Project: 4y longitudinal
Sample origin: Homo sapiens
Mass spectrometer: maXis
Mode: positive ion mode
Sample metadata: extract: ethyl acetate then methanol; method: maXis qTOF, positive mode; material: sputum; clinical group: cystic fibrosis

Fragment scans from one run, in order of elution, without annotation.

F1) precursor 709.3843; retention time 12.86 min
peak_mz	INTENSITY
709.3866	10000
226.9519	7354
336.9219	5205
643.5416	3745
255.9505	2969
515.9680	2969
309.1598	2922
352.9029	2876
366.9593	2786
341.3308	2739
664.4702	2739
116.0749	2693
230.9308	2649
265.9681	2603
692.8198	2556
129.9854	2512
162.9400	2512
505.1619	2512
431.9065	2466
482.8428	2466
496.8407	2466
510.5574	2466
362.9351	2421
475.9579	2329
395.0092	2192
301.9102	2146
273.1729	2101
705.7908	2101

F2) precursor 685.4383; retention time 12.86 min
peak_mz	INTENSITY
682.4182	10000
226.9539	8911
683.4229	6445
685.4426	6353
158.9632	4929
618.5453	4456
265.9668	3887
618.5068	3508
311.3192	3269
147.1157	3176
346.1646	3081
236.1345	2986
327.0732	2986
682.6458	2891
150.1265	2795
554.4435	2703
382.1444	2465
316.2477	2417
422.8878	2417
489.9181	2417
376.9966	2369
383.1430	2369
619.5172	2369
345.0029	2322
354.2726	2322
438.2161	2322
294.9448	2275
343.1386	2275

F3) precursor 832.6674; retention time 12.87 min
peak_mz	INTENSITY
832.6705	10000
430.9236	4980
226.9534	4834
766.5957	3433
216.9305	2805
276.9258	2546
766.5330	2214
829.5720	2214
174.9408	2177
829.6866	1992
200.9488	1956
266.9621	1919
561.1226	1919
566.8960	1919
774.5194	1919
744.9045	1882
120.9735	1808
295.9437	1808
472.9089	1808
498.9150	1808
591.5258	1808
362.9308	1735
767.5903	1735
103.0402	1698
244.9808	1698
604.4810	1698
747.0680	1698
135.0021	1660

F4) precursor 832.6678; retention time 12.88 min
peak_mz	INTENSITY
832.6744	10000
226.9521	8604
420.8874	4285
242.9354	2856
830.3035	2629
430.9128	2402
354.8922	2305
793.7850	2013
490.8833	1915
474.9468	1884
687.5632	1851
808.5947	1851
270.9800	1818
355.9565	1818
422.8775	1786
596.3177	1753
158.9677	1721
763.5547	1721
488.8753	1688
362.9369	1655
404.9117	1655
490.9185	1655
184.0727	1624
363.9385	1591
434.8979	1591
591.5015	1559
490.2441	1526
747.5250	1526

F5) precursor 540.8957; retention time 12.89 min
peak_mz	INTENSITY
200.9523	10000
226.9539	2393
135.0060	2302
265.9648	1941
189.0581	1467
341.3529	1444
129.9811	1422
197.9809	1400
130.9903	1265
286.3069	1241
359.9213	1241
298.9195	1151
379.1442	1151
337.1849	1129
336.9317	1106
442.8613	1106
483.5515	1106
260.0262	1083
282.3237	1083
538.5813	1083
158.9651	1061
163.0696	1038
268.9690	1038
137.0564	1016
227.9644	1016
362.9330	1016
136.0099	993
241.9779	993

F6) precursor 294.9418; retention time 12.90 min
peak_mz	INTENSITY
158.9678	10000
122.0991	5181
164.1081	3481
133.8806	536

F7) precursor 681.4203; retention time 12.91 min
peak_mz	INTENSITY
681.4233	10000
226.9552	5640
276.9290	4502
597.1393	3269
135.0048	3127
158.9599	2986
151.1330	2939
216.9335	2749
256.9704	2749
342.8806	2654
390.8550	2654
270.9807	2607
116.1049	2512
352.9104	2512
539.8912	2465
537.4293	2417
200.9544	2369
375.2520	2369
457.1688	2369
413.2641	2322
265.9606	2275
381.1362	2275
382.1450	2275
383.1357	2275
544.9156	2275
343.2197	2228
439.9803	2228
487.2566	2180

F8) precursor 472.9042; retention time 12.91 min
peak_mz	INTENSITY
200.9538	10000
135.0058	9077
471.3351	8306
129.9865	7461
174.1100	4539
137.0587	4385
471.2759	4385
226.9540	3999
130.9948	3845
267.0532	3691
263.1679	3384
158.9639	3230
162.9425	3154
266.0264	3154
380.8629	3000
470.2310	2847
164.9352	2693
130.1443	2615
337.2325	2615
470.9044	1923
242.9385	1692
466.7934	1615
390.2612	1077
130.1716	923
286.2800	461

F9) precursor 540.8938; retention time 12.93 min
peak_mz	INTENSITY
200.9530	10000
226.9519	4927
129.9883	3469
158.9660	3352
135.0042	3208
90.9733	2654
129.9718	2274
265.9650	2012
156.1754	1895
270.9734	1808
378.9218	1808
133.9843	1749
201.9547	1661
538.5880	1604
151.0792	1575
209.0870	1545
472.3437	1458
197.9750	1399
539.2717	1342
107.9830	1312
522.5847	1283
282.3103	1254
497.4176	1195
134.0188	1166
202.9881	1166
285.9400	1137
362.9217	1108
408.8820	1108

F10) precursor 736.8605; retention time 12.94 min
peak_mz	INTENSITY
226.9540	10000
158.9612	2651
104.1097	2316
468.1143	2181
336.9232	2147
491.9112	2013
184.0782	1980
666.5444	1913
679.4516	1879
129.9968	1711
465.2166	1644
570.8715	1644
326.8984	1611
430.9132	1611
371.0576	1577
669.5491	1577
733.6655	1544
301.2159	1510
734.5740	1510
190.9290	1477
563.1375	1477
707.5102	1477
670.5639	1443
327.0084	1376
401.9416	1376
408.8860	1343
696.2848	1343
363.3047	1309

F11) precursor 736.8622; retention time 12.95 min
peak_mz	INTENSITY
226.9543	10000
430.9228	4490
265.9680	3960
566.9019	3713
362.9209	3674
542.9105	3306
158.9674	2856
630.8225	2571
678.8552	2571
137.0587	2327
531.8657	2285
734.5533	2245
559.9070	2205
336.9255	2163
365.8926	2163
698.0347	2163
498.9126	2123
599.0327	2123
532.9816	2081
734.5936	2081
498.9457	2000
592.7994	2000
635.7657	2000
545.1386	1959
669.5123	1919
734.7979	1919
464.2342	1837
411.1952	1796

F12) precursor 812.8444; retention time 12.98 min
peak_mz	INTENSITY
150.1292	10000
540.8828	2976
608.8870	2527
265.9703	2233
226.9518	2015
474.9442	1814
158.9634	1643
184.0720	1566
537.9122	1379
401.9502	1225
630.6376	977
472.8969	961
731.8015	930
313.1091	899
151.1330	884
491.9509	884
336.9346	868
404.9217	837
481.2043	837
676.8699	837
208.0092	822
430.9119	822
744.5732	822
311.9270	806
363.9423	806
727.1143	806
408.1258	790
463.1970	790

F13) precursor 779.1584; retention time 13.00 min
peak_mz	INTENSITY
226.9533	10000
158.9658	4963
430.9064	3760
776.5602	3650
779.1567	3247
149.1334	2700
420.8825	2590
164.0113	2482
265.9616	2408
150.1242	2263
574.4720	2227
200.9508	2153
304.9193	2007
373.0500	2007
777.5076	2007
145.9954	1862
371.1650	1825
757.5760	1825
285.1295	1788
336.9173	1788
388.2939	1752
307.3010	1715
606.5721	1715
670.4808	1715
261.1282	1678
381.0571	1678
446.8839	1678
469.9462	1678

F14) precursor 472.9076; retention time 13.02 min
peak_mz	INTENSITY
135.0037	10000
200.9505	9209
158.9651	6313
130.9890	4146
270.9899	3882
174.9540	3486
227.0489	3354
129.9877	3223
291.0681	3223
250.1224	2896
378.3889	2896
471.1118	2896
306.9626	2764
90.9771	2566
254.0754	2566
221.9735	2500
401.2755	2500
471.3249	2236
267.8669	2172
335.1889	2040
471.2932	1908
470.3820	1578
135.1478	1382
420.8562	1184
215.0952	987
406.0297	789

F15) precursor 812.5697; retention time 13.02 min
peak_mz	INTENSITY
226.9531	10000
150.1279	9761
207.9992	6602
184.0748	6055
336.9294	3113
404.9221	2993
810.6247	2827
809.6030	2661
200.9511	2612
151.1313	2351
405.9150	2233
498.9169	2185
294.9653	2114
294.9414	2090
362.9319	1901
684.5034	1876
337.2752	1829
265.9663	1733
656.8941	1544
742.5806	1544
125.0014	1520
158.9619	1497
129.9809	1472
537.9120	1472
810.4888	1472
403.9151	1426
472.9026	1426
650.8608	1401

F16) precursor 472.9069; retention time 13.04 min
peak_mz	INTENSITY
200.9543	10000
135.0037	5903
226.9542	3149
254.0659	2362
437.7289	2205
158.9665	2086
242.9292	2008
286.9674	1732
330.8778	1693
471.3333	1693
90.9790	1654
413.3167	1654
430.8566	1614
129.9922	1575
308.9044	1536
402.2509	1536
362.2017	1497
134.0234	1456
458.1693	1456
263.1194	1260
352.8730	1260
200.9093	1063
353.2245	1063
350.1938	827
349.0811	512
270.9833	394

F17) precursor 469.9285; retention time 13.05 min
peak_mz	INTENSITY
200.9554	10000
129.9867	6748
158.9667	3645
202.0506	3252
98.9166	2957
468.2177	2905
337.1996	2710
106.9494	2610
312.8767	2610
333.2424	2610
236.0153	2561
216.9262	2217
130.0512	2118
351.1815	2069
266.9719	1921
404.2191	1871
330.8851	1724
426.4313	1724
267.1182	1527
399.1495	1428
241.9191	1133
200.9996	788
226.9529	788

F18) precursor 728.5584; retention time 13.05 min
peak_mz	INTENSITY
226.9514	10000
337.2768	6997
339.2928	4985
362.9333	3994
158.9654	3113
246.2472	2424
392.2994	2424
308.3059	2203
686.4338	2067
265.9691	1874
338.2756	1846
247.2413	1763
336.9876	1763
289.2780	1708
488.8889	1681
184.0709	1653
163.1466	1598
249.0722	1598
464.9076	1570
136.1167	1543
200.9491	1543
227.9464	1543
260.9610	1515
279.9577	1460
468.3383	1405
548.5173	1405
390.2795	1377
242.9230	1350

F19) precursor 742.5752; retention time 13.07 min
peak_mz	INTENSITY
336.9315	10000
226.9507	8491
184.0734	7129
265.9683	6260
742.5775	5654
404.9161	5132
200.9540	3711
146.9798	3303
124.9992	3188
605.5649	2812
158.9625	2610
362.9337	2551
286.9910	2029
683.5026	2029
579.9227	2000
262.9452	1971
142.1708	1942
602.9553	1942
200.1146	1913
692.8284	1884
514.8909	1826
270.9721	1797
308.2926	1797
739.5638	1710
268.9624	1681
560.5099	1681
570.8715	1652
227.9554	1594

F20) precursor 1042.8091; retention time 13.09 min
peak_mz	INTENSITY
226.9535	10000
498.9088	8306
430.9148	7583
566.8930	5161
838.8593	4153
770.8661	3508
634.8698	3467
702.8743	2864
835.6799	2661
227.9614	2500
736.8116	2460
200.9532	2299
277.1775	2299
768.5948	2299
158.9598	2218
526.9477	2218
906.4645	2218
790.5418	2137
362.9503	2097
908.6169	2097
242.9323	2057
253.1088	2057
362.9222	2057
907.8073	2057
432.9205	2017
507.2306	2017
515.8956	2017
766.5862	2017

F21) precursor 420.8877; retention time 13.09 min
peak_mz	INTENSITY
216.9255	10000
158.9673	5640
162.9435	5000
222.9120	4294
226.9516	4102
149.0508	3845
385.1941	3589
419.2750	3462
150.1291	3076
171.1005	2756
418.3369	2500
240.9233	2307
106.9494	2115
310.2070	705

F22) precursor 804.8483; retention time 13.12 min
peak_mz	INTENSITY
226.9542	10000
430.9136	4587
802.5819	4587
362.9254	3191
566.8972	2678
634.9083	2649
768.5964	2593
801.5650	2336
608.8781	2166
369.0936	2080
361.2743	1965
363.9396	1852
271.9802	1794
607.6019	1794
738.5611	1794
164.0062	1766
294.9462	1709
431.9147	1709
802.9398	1653
567.9081	1624
337.2873	1510
446.8868	1510
769.5923	1510
270.9796	1482
702.7943	1482
232.8887	1425
796.5293	1425
598.8455	1367

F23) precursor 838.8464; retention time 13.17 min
peak_mz	INTENSITY
430.9173	10000
226.9529	6436
362.9280	5459
768.5945	3379
498.9064	2869
294.9398	1752
836.6698	1356
566.8912	1160
835.6701	1088
776.5991	974
158.9662	921
769.6004	897
431.9230	663
363.9355	649
709.5226	544
432.9229	511
777.6074	511
207.9977	506
770.8475	463
772.5269	453
653.6066	439
767.5668	430
570.8715	420
774.5396	410
634.8798	377
652.6155	353
781.5472	339
337.2654	334

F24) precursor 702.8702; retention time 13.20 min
peak_mz	INTENSITY
226.9534	10000
362.9294	2449
184.0747	1580
158.9638	1331
294.9401	1191
430.9210	689
227.9543	419
295.9471	343
336.9292	256
227.0393	218
242.9354	208
364.2537	208

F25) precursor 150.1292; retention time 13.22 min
peak_mz	INTENSITY
135.1052	10000
134.0974	4895
120.0814	1752
136.1072	1584
150.1291	1219
91.0537	268
121.0864	246
107.0729	210

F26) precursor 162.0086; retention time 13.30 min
peak_mz	INTENSITY
134.0986	10000
97.9919	6499
156.9548	4714
116.9298	4570
98.9681	4429
145.0735	4143
135.1108	4072
149.1213	3999
136.1120	3787
150.9520	3787
154.9343	3787
120.0821	3713
122.9472	3713
134.9407	3643
131.0677	3501
142.0664	3286
156.9723	3286
134.9235	3142
152.9564	3071
101.9482	2930
140.9567	2285
106.1216	1929
133.9751	1857
153.9524	1643
147.0795	1214

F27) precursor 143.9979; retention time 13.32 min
peak_mz	INTENSITY
121.9674	10000
103.9575	7910
124.0176	5508
131.9650	4495
97.9924	3923
124.9725	3164
126.9716	2532

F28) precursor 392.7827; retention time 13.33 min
peak_mz	INTENSITY
339.2228	10000
313.2040	7598
295.2077	7324
331.2177	6724
321.2135	6118
332.8864	6011
265.8706	5518
214.9156	4973
334.8745	4700
361.2552	4480
342.9084	4373
335.8779	4316
318.2150	4263
347.2008	4263
239.1288	4153
296.8894	4153
346.8907	4153
318.8771	4099
312.9295	4043
194.9484	3879
289.9012	3826
369.1891	3826
303.2465	3770
311.3894	3770
287.8716	3716
300.9876	3716
270.0046	3662
341.9194	3662

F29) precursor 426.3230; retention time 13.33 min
peak_mz	INTENSITY
232.9310	10000
362.8903	8140
426.3287	7925
337.2061	7485
313.2104	6938
417.3173	6777
214.9167	5083
250.9400	5083
344.8842	5083
220.9384	4700
380.8975	4700
321.2071	4646
336.8829	4426
366.2582	4373
375.8767	4316
356.8582	4263
306.1977	4207
160.9266	4153
387.2671	4099
363.3616	3879
373.9192	3879
328.9114	3826
364.3145	3770
373.3922	3716
346.9153	3662
356.8846	3606
407.2016	3606
330.3604	3552

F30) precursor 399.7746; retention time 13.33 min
peak_mz	INTENSITY
339.2220	10000
336.8865	7725
331.2205	7178
321.2124	6431
318.8782	5371
354.9001	4941
343.8837	3882
313.2114	3569
343.2455	3293
188.9190	3215
295.1987	3176
353.8831	3098
303.8290	2981
358.3750	2981
282.8589	2942
323.2302	2903
327.2424	2903
355.0184	2864
356.3772	2825
357.8768	2705
349.2485	2666
295.8924	2627
304.9262	2627
365.8622	2627
256.8843	2588
265.9745	2549
357.2320	2549
314.2383	2510

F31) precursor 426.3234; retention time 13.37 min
peak_mz	INTENSITY
214.9221	10000
385.2829	7314
319.2027	4915
232.9295	4744
426.3208	4629
322.3608	4399
417.3196	4399
354.9134	4229
376.2820	4229
374.8896	4172
388.8549	4172
396.8784	4172
383.0917	4114
330.8525	4058
373.8807	3943
216.9116	3887
356.3622	3828
334.8137	3772
364.8465	3772
345.8684	3713
360.8318	3713
372.2201	3713
378.8575	3713
308.8345	3657
348.8766	3657
355.8739	3657
138.0437	3601
163.0137	3601

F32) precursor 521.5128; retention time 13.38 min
peak_mz	INTENSITY
451.5077	10000
413.8833	9487
415.8128	9487
449.8536	9102
477.3136	8589
422.8347	8335
416.4462	8203
476.8050	8203
385.1121	8076
456.8412	8076
480.4695	8076
440.5315	7949
448.9339	7949
313.2007	7822
388.8588	7822
401.8020	7822
441.8065	7822
476.8701	7690
424.4691	7563
444.3199	7563
460.5110	7563
498.4944	7563
498.7501	7437
254.0945	7310
444.9914	7310
214.0136	7178
405.8158	7178
450.8166	7178

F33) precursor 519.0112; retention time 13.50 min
peak_mz	INTENSITY
395.4840	10000
480.4842	6313
480.9905	6230
433.4797	6055
456.8124	5879
476.3140	5791
434.8251	5615
408.3188	5527
463.1542	5439
474.8230	5439
451.3280	5264
388.8156	5176
452.8747	5176
507.9929	5088
489.2443	5000
462.1225	4824
507.5120	4561
442.9911	4473
482.7991	4473
389.8013	4299
378.8536	4211
420.1257	4124
404.9117	4036
451.8144	4036
475.9796	3948
388.3017	3684
451.2054	3684
451.5033	3684

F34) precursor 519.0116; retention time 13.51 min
peak_mz	INTENSITY
507.4919	10000
451.4926	8677
448.5039	6157
456.8244	4966
360.1630	4702
420.4276	4702
442.9869	4636
395.9947	4172
450.8039	4172
473.9628	4172
423.8051	3975
143.0169	3906
430.8690	3906
450.8588	3906
472.8371	3906
344.1199	3774
404.4953	3774
498.4965	3774
241.0036	3708
324.8921	3708
448.1035	3708
474.8273	3643
378.8885	3577
462.7945	3376
386.4764	3311
452.4872	3245
488.8086	3245
502.8029	3245

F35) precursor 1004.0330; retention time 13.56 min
peak_mz	INTENSITY
943.9987	10000
808.6513	4961
843.1377	4651
807.1070	4497
801.1531	4109
853.0834	4109
944.4294	4031
945.8060	3411
874.2850	3333
878.6332	2791
916.6252	2791
936.5561	2712
946.0142	2712
867.1205	2637
944.9981	2325
872.7263	2249
927.1031	1860
695.4448	1628
828.1625	1550
946.9754	1473
924.6021	1395

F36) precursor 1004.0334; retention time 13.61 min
peak_mz	INTENSITY
943.9929	10000
945.0122	3101
958.0067	3101
945.9958	2365
812.6213	2170
874.1438	1899
807.4689	1821
922.0018	1744
946.0370	1666
828.7009	1550
232.0755	1434
808.7475	1279
908.6169	1279
227.1358	1240
876.5521	1240
945.0017	1240
945.0839	1240
890.5901	1202
945.1573	1202
894.9072	1163
945.7693	1124
938.4268	775
949.3839	737
826.8915	504
946.5835	504

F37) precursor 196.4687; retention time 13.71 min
peak_mz	INTENSITY
156.9620	10000
174.9742	9165
138.9507	8896
106.9947	4258
152.9514	2585
120.9465	2510
94.9451	2281
135.9403	2206
139.9539	2206
168.9285	2167
109.9650	2129
157.9637	2091
121.9562	1825
157.0097	1825
170.9651	1825
134.9414	1749
148.9488	1749
194.9048	1749
154.9046	1674
182.9162	1597
151.1477	1521
116.9298	1331
175.9663	989
125.0192	723

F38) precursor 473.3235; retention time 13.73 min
peak_mz	INTENSITY
473.3248	10000
200.0620	6367
364.8807	4316
224.9152	4106
283.9076	3999
432.8592	3684
292.9065	3525
265.1442	3474
336.2281	3420
437.8205	3420
419.3062	3369
267.1150	3315
352.3348	3315
434.8481	3315
365.8774	3210
397.3503	3157
394.8510	3105
409.7839	3105
359.8609	2947
328.8825	2896
404.8396	2896
356.8846	2842
372.3507	2842
131.9807	2737
290.8881	2737
337.1996	2737
410.8200	2737
276.8860	2683

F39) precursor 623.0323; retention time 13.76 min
peak_mz	INTENSITY
623.0385	10000
540.0140	8247
469.7952	6147
447.1562	5948
539.7617	5745
502.0490	4797
448.8748	4661
550.7709	4594
523.2992	4526
488.8198	4390
506.7780	4054
512.1956	3918
513.9446	3853
546.8267	3853
353.9730	3785
267.9450	3717
484.8390	3717
493.2584	3582
482.8078	3378
323.8597	3243
462.2809	3175
551.7662	3108
456.2714	3040
415.9833	2906
372.9615	2771
567.7658	2771
524.8163	2635
417.9502	2568

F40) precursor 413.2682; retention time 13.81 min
peak_mz	INTENSITY
352.8757	10000
370.8834	6558
350.8750	4592
310.9261	4111
292.9057	4075
368.8908	3630
274.9003	3594
314.8540	3296
279.1857	3259
369.8877	3074
276.8893	3000
318.8508	2964
242.9354	2520
332.8713	2482
357.8767	2482
334.8573	2333
358.8649	2333
383.3839	2296
232.9100	2260
328.9294	2260
351.3568	2260
367.3750	2260
179.9860	2185
316.8534	2185
322.8773	2185
256.8875	2148
340.8934	2148
391.8708	2148

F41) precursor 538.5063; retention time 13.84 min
peak_mz	INTENSITY
498.4949	10000
507.4950	5488
451.4971	4707
480.4864	3813
442.4855	3579
489.4897	3501
508.5079	3035
442.5143	2917
395.4865	2686
474.8340	2646
433.4838	2490
471.9242	2490
355.8852	2451
379.3845	2412
492.8297	2373
499.0013	2373
417.8241	2296
460.4939	2296
478.1313	2257
435.8489	2140
452.8529	2140
507.9959	2140
398.8752	2101
443.3514	2101
458.2162	2062
516.8499	2062
352.3834	2024
424.4838	2024

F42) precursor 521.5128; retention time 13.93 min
peak_mz	INTENSITY
451.4936	10000
498.4940	6245
442.4928	4292
150.9691	3870
432.3326	2644
480.2922	2605
443.8335	2452
434.4872	2375
463.8097	2299
330.9756	2261
394.2185	2261
399.8495	2261
441.8483	2222
489.4777	2222
250.9351	2146
441.8023	2146
498.9907	2146
389.8170	2069
397.2829	2069
426.7643	2069
432.8542	2069
519.2946	2031
400.8770	1992
447.5055	1992
395.9907	1954
476.8354	1954
480.9773	1954
423.7928	1915

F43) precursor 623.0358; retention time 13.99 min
peak_mz	INTENSITY
623.0298	10000
558.0204	5342
477.9854	3418
540.0205	3204
447.4592	2947
468.4977	2905
497.2667	2778
492.0966	2735
456.0163	2693
462.8630	2521
188.0142	2350
444.7480	2350
474.2791	2307
545.2594	2222
413.9765	2136
617.8981	2136
331.8959	2093
547.7578	2051
581.7838	2051
428.8595	2008
519.3005	2008
480.8420	1966
411.9704	1923
468.2435	1923
413.2520	1880
494.2313	1880
541.0201	1880
243.9508	1838
